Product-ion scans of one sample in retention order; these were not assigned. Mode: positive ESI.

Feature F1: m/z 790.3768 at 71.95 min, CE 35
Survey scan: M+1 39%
# Vs [above 60% of base peak]
606.675
# S [25-60%]
609.398 / 496.004 / 758.564 / 327.699 / 771.418
# M [5-25%]
732.238 / 600.513

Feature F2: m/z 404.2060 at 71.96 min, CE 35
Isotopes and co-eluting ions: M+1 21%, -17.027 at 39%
# Vs [above 60% of base peak]
388.135
# M [5-25%]
355.169 / 356.122
# W [below 5%]
338.097

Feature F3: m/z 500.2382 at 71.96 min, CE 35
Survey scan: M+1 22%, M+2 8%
# Vs [above 60% of base peak]
482.378 / 454.425
# S [25-60%]
209.903 / 387.153 / 410.405 / 253.021 / 473.511 / 346.382 / 464.141 / 258.965 / 217.206
# M [5-25%]
450.381 / 306.791 / 394.138 / 484.265 / 481.306 / 382.317 / 255.201 / 438.273 / 271.194 / 327.110 / 383.973

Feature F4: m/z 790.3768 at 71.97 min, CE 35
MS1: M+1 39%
# Vs [above 60% of base peak]
508.588
# S [25-60%]
550.403
# M [5-25%]
253.913

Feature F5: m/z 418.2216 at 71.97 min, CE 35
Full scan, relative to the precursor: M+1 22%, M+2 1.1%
# Vs [above 60% of base peak]
388.202
# S [25-60%]
387.082
# M [5-25%]
282.177
# W [below 5%]
281.196 / 370.210 / 267.172

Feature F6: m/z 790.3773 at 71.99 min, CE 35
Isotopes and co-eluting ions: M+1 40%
# Vs [above 60% of base peak]
777.723
# S [25-60%]
731.352
# M [5-25%]
693.968 / 774.844 / 564.999 / 772.796

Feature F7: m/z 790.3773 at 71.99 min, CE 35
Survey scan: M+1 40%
# Vs [above 60% of base peak]
754.779 / 570.468 / 777.851 / 763.613
# S [25-60%]
702.556 / 773.137 / 722.937 / 405.237 / 398.101

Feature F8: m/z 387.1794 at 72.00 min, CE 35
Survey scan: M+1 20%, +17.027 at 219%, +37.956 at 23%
# Vs [above 60% of base peak]
281.050 / 282.105
# S [25-60%]
262.997 / 264.018 / 265.166 / 232.937 / 144.932
# M [5-25%]
266.124 / 370.118 / 126.882 / 118.960 / 245.881 / 245.134 / 343.037 / 371.188 / 234.049 / 356.760 / 119.966 / 327.805 / 136.976 / 128.021 / 369.167 / 335.287 / 342.145 / 322.340 / 344.183
# W [below 5%]
169.168 / 138.120 / 203.042 / 298.149 / 215.070 / 352.317 / 198.203 / 185.171 / 155.107 / 192.139

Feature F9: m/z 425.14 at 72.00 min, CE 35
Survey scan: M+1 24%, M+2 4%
# Vs [above 60% of base peak]
388.787 / 406.202 / 407.159
# S [25-60%]
335.254 / 135.170 / 231.092 / 382.245 / 156.851 / 329.158
# M [5-25%]
308.925 / 311.229 / 379.397 / 279.351 / 247.044 / 337.081 / 122.866 / 179.171 / 394.229 / 408.248

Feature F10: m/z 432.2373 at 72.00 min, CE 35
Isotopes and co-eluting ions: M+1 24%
# Vs [above 60% of base peak]
387.072
# M [5-25%]
281.144 / 266.935
# W [below 5%]
369.163 / 263.055

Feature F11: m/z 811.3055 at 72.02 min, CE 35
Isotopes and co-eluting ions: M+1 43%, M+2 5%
# Vs [above 60% of base peak]
737.451
# S [25-60%]
592.389 / 667.228 / 723.266 / 549.240
# M [5-25%]
719.424 / 571.284

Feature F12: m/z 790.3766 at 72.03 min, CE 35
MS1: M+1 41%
# Vs [above 60% of base peak]
737.276
# M [5-25%]
613.991

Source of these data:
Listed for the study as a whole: food metagenome, blank sample
Instrument: LTQ-FT (Thermo Fisher Scientific)
Run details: organism: food metagenome; food: Liquid milk
Study: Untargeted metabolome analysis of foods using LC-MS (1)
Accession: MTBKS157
